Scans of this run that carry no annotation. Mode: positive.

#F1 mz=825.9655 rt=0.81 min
very strong [over 50%]: 825.9656 | medium [5 to 20%]: 238.9487,266.8862,175.9872,268.8743,355.9113,261.9072,325.1821,245.8962,243.9007,427.9229,582.9370,561.9547,335.9016,540.9922,583.9424,250.8812,319.9254

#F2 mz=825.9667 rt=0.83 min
very strong [over 50%]: 825.9647 | medium [5 to 20%]: 581.9330,693.9498,469.9291,243.8701,246.8887,467.9259,189.0751,358.9048,188.0642 | weak [up to 5%]: 365.9523,321.8426,545.7213,447.9151,449.9118,300.9799,436.5012,676.8956

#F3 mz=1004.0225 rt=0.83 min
very strong [over 50%]: 943.9960 | strong [20 to 50%]: 944.9982 | medium [5 to 20%]: 793.3236,727.3055,715.8519,805.8932,922.0258,756.0580,481.3848,586.1155,944.9141,249.0614,945.9813,401.9100 | weak [up to 5%]: 944.2092,881.9861,681.7618,877.4736

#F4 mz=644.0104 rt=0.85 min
very strong [over 50%]: 644.0073 | medium [5 to 20%]: 269.0884,530.0828,238.0744,428.9787,596.8710,381.9031,158.9256

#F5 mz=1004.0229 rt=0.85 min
very strong [over 50%]: 943.9970 | strong [20 to 50%]: 944.9917 | medium [5 to 20%]: 627.9393,267.1118,945.9487,982.9057 | weak [up to 5%]: 677.9853,844.2191,658.9927,943.8922,545.9097,922.0311,708.4901,946.0108,645.0212,921.9860,944.9318,949.1194

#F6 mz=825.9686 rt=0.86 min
very strong [over 50%]: 825.9622 | medium [5 to 20%]: 581.9351,245.8892,622.0483,583.9479,337.8943,247.8846,251.9626,275.9054,711.9796,356.8883,227.9230,244.8852,357.8953,236.9567,252.9386,561.9234,693.9363

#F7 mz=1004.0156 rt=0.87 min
very strong [over 50%]: 944.0001 | strong [20 to 50%]: 944.9821 | medium [5 to 20%]: 945.9908,247.0587,663.9869,512.1399,947.0386,565.9681,944.2427,789.9800,846.7133,944.1323,433.9349,499.0202,579.8102,657.9775 | weak [up to 5%]: 946.9946,588.0545

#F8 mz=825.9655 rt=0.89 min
very strong [over 50%]: 825.9600 | medium [5 to 20%]: 622.0356,245.8927,337.9118,449.9014,693.9268,265.8982,266.8774,623.0029,579.9476,476.0039,581.9297,822.0048,245.9295,205.0942,700.0255,247.9341,191.9823

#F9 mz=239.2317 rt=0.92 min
very strong [over 50%]: 76.0413,181.0765,227.1450 | strong [20 to 50%]: 120.0651

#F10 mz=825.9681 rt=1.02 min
very strong [over 50%]: 825.9644 | medium [5 to 20%]: 469.9185,622.0334,581.9284,693.8834,693.9575,369.1968,573.8696 | weak [up to 5%]: 682.7162,381.9373,733.2026,356.8984,364.8987,695.8914,243.8783,730.8554,305.0308,276.0139

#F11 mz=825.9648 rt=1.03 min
very strong [over 50%]: 825.9666 | medium [5 to 20%]: 622.0208,693.9454,255.9340,277.9003,283.1072,449.9070,263.8884,695.7345,823.0055,286.8934,244.9263,408.0512,431.9540,205.1151,581.9334,167.9339,292.9188

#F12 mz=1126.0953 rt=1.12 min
very strong [over 50%]: 205.0957 | strong [20 to 50%]: 188.0706 | medium [5 to 20%]: 206.1000,923.0344,922.0079 | weak [up to 5%]: 283.1060,461.9999,189.0800,335.0967,921.8731,321.1967,662.8164,707.0369,141.0481,844.6702,790.9686,924.0034,1020.6989

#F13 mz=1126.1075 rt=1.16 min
very strong [over 50%]: 205.0952,922.0093 | strong [20 to 50%]: 188.0676 | medium [5 to 20%]: 189.0717,923.0611,598.4178,922.9968,206.0976 | weak [up to 5%]: 142.0642,622.0444,706.8766,943.9797,481.8115,944.0596,159.0887,189.0436,436.9090,696.8195

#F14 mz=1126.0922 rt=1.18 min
very strong [over 50%]: 205.0967 | strong [20 to 50%]: 188.0688 | medium [5 to 20%]: 922.0137,206.1044,205.0638,189.0742 | weak [up to 5%]: 923.0079,207.1033,924.0148,160.0981,922.9380,82.9442,268.9224,493.9312,249.0616,492.8886,824.8958,504.9385

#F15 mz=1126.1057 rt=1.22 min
very strong [over 50%]: 205.0960 | strong [20 to 50%]: 922.0051,188.0671,206.1007 | medium [5 to 20%]: 545.9547,247.9284,148.9386 | weak [up to 5%]: 819.0303,207.1078,921.7239,327.0222,750.9590,923.0350,659.1251,789.9874,943.9353,908.7867,675.9862

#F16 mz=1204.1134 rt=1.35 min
very strong [over 50%]: 283.1043,943.9871 | strong [20 to 50%]: 943.8113,284.0975 | medium [5 to 20%]: 944.9953,588.9432,284.1568,384.9797,259.1292,283.0645,944.9031,503.1909,661.9412,1162.3492,285.1076,688.9937,582.3395,943.9022

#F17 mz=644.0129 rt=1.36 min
very strong [over 50%]: 644.0104 | medium [5 to 20%]: 261.0618,435.1397,386.0706,619.8998,385.1714,330.8862 | weak [up to 5%]: 607.0157

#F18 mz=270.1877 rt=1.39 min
very strong [over 50%]: 270.1907 | strong [20 to 50%]: 201.0065 | medium [5 to 20%]: 115.9588,211.2008,235.2205,214.1325

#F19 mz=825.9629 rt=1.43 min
very strong [over 50%]: 825.9658 | medium [5 to 20%]: 622.0447,263.9067,695.9475,581.9341,357.8900,693.8816,246.8739,561.9193,693.9576,523.9531,711.9650,205.0979,243.8956,695.9152,236.9589,541.9160,441.7384

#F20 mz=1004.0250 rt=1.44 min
very strong [over 50%]: 943.9979 | medium [5 to 20%]: 946.0037,944.9919,677.9703,511.3078,903.6025,922.0096,880.4150 | weak [up to 5%]: 928.9487,943.8835,944.9210,460.8934,849.6819,741.2143,923.0060,790.9723,488.3058,944.5690

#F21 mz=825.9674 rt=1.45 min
very strong [over 50%]: 825.9702 | medium [5 to 20%]: 263.9016,245.8920,695.9238,275.9054,338.1570,579.9390,622.0087,449.9139,581.9329,555.9120,559.9084,405.9032,175.9883,228.8896,337.9020,272.9313,398.8276

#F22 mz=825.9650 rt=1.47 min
very strong [over 50%]: 825.9613 | medium [5 to 20%]: 581.9335,693.9595,245.8830,469.9203,263.9016,375.9243,563.9354,230.9240,583.9312,245.9426,266.8899,247.9141,378.9993,385.9803,283.1020,337.8900,278.9352

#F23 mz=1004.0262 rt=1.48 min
very strong [over 50%]: 944.0144 | strong [20 to 50%]: 944.9954 | medium [5 to 20%]: 944.9069,621.9841,406.8248,791.0081,944.7845,945.4947,310.0093,948.2805,320.9153,552.1620,657.9623,946.0167 | weak [up to 5%]: 791.9963,397.9369,945.6840,943.8581

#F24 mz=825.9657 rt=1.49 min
very strong [over 50%]: 825.9624 | medium [5 to 20%]: 245.8917,250.9090,265.9048,207.0621,583.9116,693.9447,229.9232,581.9133,337.9098,602.9775,788.9727,583.9587,822.0101 | weak [up to 5%]: 469.8993,677.9935,622.0261,313.1134

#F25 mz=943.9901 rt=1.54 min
very strong [over 50%]: 943.9949 | medium [5 to 20%]: 659.9521,355.8844,558.3571,401.8033 | weak [up to 5%]: 706.3682,622.0214,454.9257,750.8671,789.9993,902.0223,600.9213

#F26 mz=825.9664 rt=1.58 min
very strong [over 50%]: 825.9731 | medium [5 to 20%]: 693.9291,469.9148,248.9038,581.9545,283.1035,583.9590,256.9393,262.8995 | weak [up to 5%]: 254.8531,337.9367,335.9132,165.9220,266.8641,319.9323,360.8907,470.9217,474.9027

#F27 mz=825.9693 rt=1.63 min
very strong [over 50%]: 825.9686 | strong [20 to 50%]: 263.9031,693.9522 | medium [5 to 20%]: 245.8943,581.9219,355.8994,469.9398,523.9550,266.8383,243.8911,283.0939,252.9322,268.8778,748.4317,202.0784,244.8725,378.8860 | weak [up to 5%]: 285.9996

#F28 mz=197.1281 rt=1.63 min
very strong [over 50%]: 197.1244 | medium [5 to 20%]: 100.0723,154.0677,190.9743

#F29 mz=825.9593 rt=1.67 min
very strong [over 50%]: 825.9637 | medium [5 to 20%]: 245.8916,337.8990,392.7723,578.7290,485.9359,583.9357,629.0450,581.9272,489.9461,558.3389,469.9167,266.9250,346.9259,584.9188,694.0063,299.9265,354.9453

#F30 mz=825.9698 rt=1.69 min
very strong [over 50%]: 825.9620 | medium [5 to 20%]: 693.9399,581.9296,318.3298,564.9122,790.9558,339.8912,658.9822,356.8857,734.1622,433.0676,297.2564,318.9156,523.9067 | weak [up to 5%]: 358.8562,447.9300,583.9398,778.1443

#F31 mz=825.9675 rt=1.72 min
very strong [over 50%]: 825.9664 | medium [5 to 20%]: 263.9008,319.9394,693.9386,581.9564,582.9050,449.9196,694.9647,824.0841,467.9301,822.0068 | weak [up to 5%]: 427.9035,626.7334,315.9593,232.9145,247.8627,382.9376,543.9193

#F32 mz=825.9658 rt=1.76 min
very strong [over 50%]: 825.9700 | medium [5 to 20%]: 263.9047,229.9282,693.9438,232.9271,243.9421,271.9346,467.9438,378.9068,613.9854,319.9218,377.8933,568.0346,583.9397,299.8942,305.0523,622.0175,449.9131

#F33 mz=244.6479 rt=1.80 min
very strong [over 50%]: 217.1290,227.1164,147.1107 | strong [20 to 50%]: 130.0738,121.0814,116.0934,115.0831,243.1331 | medium [5 to 20%]: 210.9158,243.0886,175.0595

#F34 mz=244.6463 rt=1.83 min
very strong [over 50%]: 217.1313 | strong [20 to 50%]: 226.1669,147.1180,205.9894,84.0834,226.1371,222.0233,110.0699 | medium [5 to 20%]: 129.1051,220.9413,190.0936,130.0839,222.0030,198.1337,218.1068 | weak [up to 5%]: 217.7945

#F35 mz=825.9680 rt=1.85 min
very strong [over 50%]: 825.9686 | medium [5 to 20%]: 561.9181,693.9446,245.8896,581.9357,335.8972,356.8835,449.9145,251.9369,360.9273,790.0230,582.9242,254.9240,583.9276,317.9154,431.9510,538.8965,581.8287

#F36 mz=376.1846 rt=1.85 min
very strong [over 50%]: 261.1258,233.1216 | strong [20 to 50%]: 116.0710 | medium [5 to 20%]: 234.1304,280.1318,244.1692,181.0850,331.2074,335.1783,262.1271,335.0937,336.1606,261.0892,317.0658,217.1326 | weak [up to 5%]: 279.1336

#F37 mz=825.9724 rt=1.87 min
very strong [over 50%]: 825.9662 | medium [5 to 20%]: 693.9480,470.9163,694.9512,185.9484,561.9206,657.9663,229.9138,559.9568,317.9443,238.9488,449.8791 | weak [up to 5%]: 581.9326,335.9056,358.8857,247.8869,433.9389,507.1026

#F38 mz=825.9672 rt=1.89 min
very strong [over 50%]: 825.9651 | strong [20 to 50%]: 581.9330 | medium [5 to 20%]: 693.9381,253.9326,561.9407,247.9383,236.9566,396.1263,340.9002,175.9989,274.0893,293.8807,695.9274,335.0720,359.2176,459.9381,294.9373,337.8889

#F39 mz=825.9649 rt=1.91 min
very strong [over 50%]: 825.9639 | medium [5 to 20%]: 245.8871,565.9615,337.8781,449.8987,379.1290,822.0278,589.5223,335.9137,490.0737,292.1003,433.9588,582.9706,244.9155,315.7170,321.9107,694.9480,329.9574

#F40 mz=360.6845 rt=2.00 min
very strong [over 50%]: 333.0512,360.6841,116.0693,245.1229 | strong [20 to 50%]: 129.1075,208.9923,181.0592,359.0655,305.0577,284.0933,217.1079,235.1135,248.0337,302.0744,328.9585,334.0600 | medium [5 to 20%]: 246.1326,150.1153

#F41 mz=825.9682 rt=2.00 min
very strong [over 50%]: 825.9670 | strong [20 to 50%]: 693.9484,337.8968 | medium [5 to 20%]: 335.9193,581.9296,415.6828,248.9108,279.8711,245.8929,351.0219,449.9270,469.8825,469.9317,297.9199,471.9117,561.9233,167.9285,341.9386

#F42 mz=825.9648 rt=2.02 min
very strong [over 50%]: 825.9611 | medium [5 to 20%]: 469.9256,693.9312,581.9312,228.9233,694.9584,655.9956,263.8924,353.8988,499.1690,569.2165,256.9546,359.9313,721.3698,449.9206,583.9215,245.8911,264.1285

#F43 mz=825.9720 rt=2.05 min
very strong [over 50%]: 825.9682 | strong [20 to 50%]: 245.8937,581.9152 | medium [5 to 20%]: 693.9435,471.9149,257.9132,626.1001,265.0034,676.5632,263.8977,253.9213,244.8789,264.9052,469.8555,389.9287,470.9018,262.9362,271.9238

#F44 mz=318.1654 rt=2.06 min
very strong [over 50%]: 300.1648,255.1127,244.1615 | strong [20 to 50%]: 136.0763,217.0981,221.1020,245.1294,286.1689,227.1250,245.1659,129.1007,130.0750,301.1652,129.0670 | medium [5 to 20%]: 318.1645,307.1458,229.0567,284.1064

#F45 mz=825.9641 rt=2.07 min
very strong [over 50%]: 825.9651 | strong [20 to 50%]: 693.9484 | medium [5 to 20%]: 245.8884,581.9283,469.9359,583.8042,261.8996,183.9107,284.9019,467.9158,540.1339,275.9243,308.8989,822.0121,329.6511,677.9563,756.0061 | weak [up to 5%]: 299.9449

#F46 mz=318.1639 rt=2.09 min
very strong [over 50%]: 244.1669,227.1189 | strong [20 to 50%]: 318.1652,255.1136,226.1236 | medium [5 to 20%]: 316.2064,245.1254,301.1825,183.1476,125.0525,159.0625,217.1151,199.1181,283.1711,120.0841,316.1818,129.1066,199.0954

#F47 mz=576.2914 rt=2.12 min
very strong [over 50%]: 217.1178,314.1712,235.1189 | strong [20 to 50%]: 266.1235,500.2360,249.1000,101.0697 | medium [5 to 20%]: 573.3044,267.1183,284.1443,237.1207,315.1717,236.1234,202.1094,314.1056,209.0943,327.1521,163.0923

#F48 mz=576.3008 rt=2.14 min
very strong [over 50%]: 314.1722,217.1166 | strong [20 to 50%]: 235.1196,576.2965,266.1241,363.1757,315.1797 | medium [5 to 20%]: 249.0939,500.2482,207.1234,322.1886,212.1028,472.2280,254.1130,166.0604,267.1286,391.1678,573.3052

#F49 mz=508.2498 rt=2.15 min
very strong [over 50%]: 508.2496 | strong [20 to 50%]: 227.1111 | medium [5 to 20%]: 391.2072,110.0666,419.2222,491.2580,223.1568,278.0994,166.0609,340.1479,296.1576,490.2389,209.1013,251.1502,317.9484,233.1317,405.1641,333.9032

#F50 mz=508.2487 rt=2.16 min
very strong [over 50%]: 508.2523 | strong [20 to 50%]: 283.1160 | medium [5 to 20%]: 227.1140,477.2643,391.2010,141.0960,196.0613,339.2209,373.2001,215.1295,305.0976,383.9955,389.2071,419.2026,426.3255,213.0364

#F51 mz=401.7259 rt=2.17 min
very strong [over 50%]: 244.1313 | strong [20 to 50%]: 299.2011,245.1260 | medium [5 to 20%]: 136.0628,130.0403,185.1675,283.0938,248.0885,301.2146,84.0750,390.2647,289.0584,344.2015,227.1115,174.0490,229.1658,147.0699,244.0730

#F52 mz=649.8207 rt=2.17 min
very strong [over 50%]: 314.1682,217.1179 | strong [20 to 50%]: 314.1205,315.1736 | medium [5 to 20%]: 413.1660,221.0893,183.1492,345.1522,391.1644,285.1036,268.0627,313.1993,199.1142,436.7007,534.2258,211.1384,357.0524,474.2166

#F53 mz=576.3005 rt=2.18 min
very strong [over 50%]: 314.1693,235.1149 | strong [20 to 50%]: 217.1173,266.1196,363.1790,576.3065,249.0936,315.1707 | medium [5 to 20%]: 207.1256,252.1507,300.1456,517.2581,155.0935,350.1435,345.1588,176.0843,573.3228,248.1119

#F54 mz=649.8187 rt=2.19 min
very strong [over 50%]: 314.1679 | strong [20 to 50%]: 217.1169,413.1544,221.1010,349.1561 | medium [5 to 20%]: 235.1188,238.1321,267.1367,165.1408,267.0880,350.1660,285.0712,293.1978,566.2623,205.0864,396.1169,427.2303,217.0878

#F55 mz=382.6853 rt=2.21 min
very strong [over 50%]: 266.1201,249.0993,217.1149,314.1745,183.1500 | strong [20 to 50%]: 328.1337,155.0954,199.1094,181.0908,229.1624,147.1141,267.1292,286.1723,175.0977,335.1743,363.1742,101.0726,346.1549

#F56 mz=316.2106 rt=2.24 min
very strong [over 50%]: 316.2072 | medium [5 to 20%]: 123.1135,173.1313,102.0904,201.1196,252.1165,271.2198,129.1020,254.0829,198.0308,255.1189,130.1092,103.0929,150.0592,155.1568,212.1130,305.0693,304.1784

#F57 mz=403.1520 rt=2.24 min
very strong [over 50%]: 174.0914,147.0730,152.1133,182.1054,245.1333,148.0505,350.9858,319.0354 | strong [20 to 50%]: 244.1347,217.1178,244.1112,301.0497,157.0830,228.1421,401.2719

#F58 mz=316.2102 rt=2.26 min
very strong [over 50%]: 231.1519,123.1146,272.1306,197.1245,128.1156,304.1705,201.1214,147.0771 | strong [20 to 50%]: 102.0280,156.1254,173.1198,261.1535,231.1177,305.1579,277.1375,311.0387,225.1347

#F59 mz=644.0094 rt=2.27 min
very strong [over 50%]: 314.1732,644.0116,217.1105 | strong [20 to 50%]: 235.1135,641.8197,397.1639,269.1090,252.0801,207.1216,363.1777,315.1730,308.2029,403.1875,209.0982,413.2593 | medium [5 to 20%]: 642.3452,221.1063,126.0531

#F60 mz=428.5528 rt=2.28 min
very strong [over 50%]: 314.1700,217.1188,269.1036,183.1469,397.1642,296.1620 | strong [20 to 50%]: 252.0828,166.0599,110.0678,266.1256,235.1138,391.1673,249.0969,101.0713,207.1186,221.0989,104.0438,196.0863

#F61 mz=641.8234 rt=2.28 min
very strong [over 50%]: 314.1697 | strong [20 to 50%]: 269.1014,217.1228,631.2882,397.1661,235.1128 | medium [5 to 20%]: 252.0799,248.1157,363.1637,183.1495,322.1624,236.1130,241.1038,380.1370,622.0037,363.1895,209.0943,429.1942

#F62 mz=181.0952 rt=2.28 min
very strong [over 50%]: 181.0922 | medium [5 to 20%]: 177.9914,139.0470,148.9743,155.1137,159.9652 | weak [up to 5%]: 157.9874

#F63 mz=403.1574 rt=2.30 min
very strong [over 50%]: 403.1573 | medium [5 to 20%]: 196.0816,219.0998,136.0760,231.1619,358.1963,384.0974,305.0201,220.1216,270.1174,341.1956,365.1208,326.0450,255.1161,328.0838,207.0484,253.1254,217.1175

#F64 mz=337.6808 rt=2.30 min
very strong [over 50%]: 244.1277 | strong [20 to 50%]: 171.1103,240.1676,143.1185 | medium [5 to 20%]: 299.1982,245.1279,277.1194,319.1904,308.8970,130.0619,136.0719,271.1473,227.1187,268.1721,117.0667,331.2075,116.0722,279.1318

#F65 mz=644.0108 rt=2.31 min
very strong [over 50%]: 314.1706,269.1012 | strong [20 to 50%]: 315.1725,397.1680,217.1203,270.1075,317.0417,309.1613,574.3159,631.3055,167.1144,391.1761,251.1019,459.2197,430.1723 | medium [5 to 20%]: 168.1187,398.1294,379.1459

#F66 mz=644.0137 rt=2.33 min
very strong [over 50%]: 644.0137 | strong [20 to 50%]: 314.1685,472.2387,641.8298 | medium [5 to 20%]: 217.1154,545.3318,235.1120,270.0985,253.0844,195.1208,397.1504,573.3101,269.1165,342.8663,267.1273,260.0946,642.3549,294.2054

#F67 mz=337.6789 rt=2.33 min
very strong [over 50%]: 244.1254,143.1186,171.1156 | strong [20 to 50%]: 245.1326,233.1212 | medium [5 to 20%]: 147.0661,147.0472,204.0482,261.1215,144.1194,227.0912,227.1243,112.0886,214.1255,249.1083,136.0731,220.1191,247.9243

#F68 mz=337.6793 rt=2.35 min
very strong [over 50%]: 244.1288,143.1167 | strong [20 to 50%]: 171.1119 | medium [5 to 20%]: 233.1297,245.1302,147.0733,261.1219,172.1152,144.1189,268.1632,227.1000 | weak [up to 5%]: 130.0494,231.1321,234.1325,131.0551,136.0787,321.0594,144.0988

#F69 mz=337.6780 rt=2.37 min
very strong [over 50%]: 244.1286 | strong [20 to 50%]: 143.1177,171.1166 | medium [5 to 20%]: 233.1326,268.1663,116.0699,298.1776,100.0744,172.1147,234.1344,329.1425,118.0879,101.0416,99.0491,230.1413,331.1195 | weak [up to 5%]: 129.0958,309.9969

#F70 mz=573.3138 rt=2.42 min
very strong [over 50%]: 573.3130 | medium [5 to 20%]: 314.1635,169.1078,556.2817,227.1056,476.2603,252.1658,245.1318 | weak [up to 5%]: 557.3044,242.1382,217.1295,294.1227,428.2206,226.1190,413.2293,556.2167,197.1030,279.1401

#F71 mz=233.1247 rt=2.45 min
very strong [over 50%]: 233.1252 | medium [5 to 20%]: 179.9362

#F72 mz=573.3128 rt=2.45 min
very strong [over 50%]: 573.3143 | medium [5 to 20%]: 217.1317,556.3096,245.1301,476.2564,197.0951,331.1573,86.0954,170.0732,186.1326,413.2068,203.1007,286.1346,431.2498,341.1482,430.2202,80.9520,228.1022

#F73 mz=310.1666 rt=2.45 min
very strong [over 50%]: 244.1630,104.0521 | strong [20 to 50%]: 217.1330 | medium [5 to 20%]: 104.0278,105.0559,116.0681,217.0985,129.1002,286.1817,101.1017,239.0970,245.1587,195.0880,228.1633,100.9999,189.2188,235.7575,245.1244

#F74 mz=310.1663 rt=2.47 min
very strong [over 50%]: 104.0523,244.1643 | strong [20 to 50%]: 310.1626 | medium [5 to 20%]: 245.1262,229.0971,105.0549,245.1657,130.0877 | weak [up to 5%]: 129.1016,147.1043,226.1558,98.0619,301.1640,244.1170,104.0158,217.1381,192.1133,101.1046

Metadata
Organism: Staphylococcus aureus
MS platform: maXis
Sample: material: bacterial isolate extract; extract: ethyl acetate/methanol 50/50, SPE Oasis HLB; clinical group: atopic dermatitis
Study: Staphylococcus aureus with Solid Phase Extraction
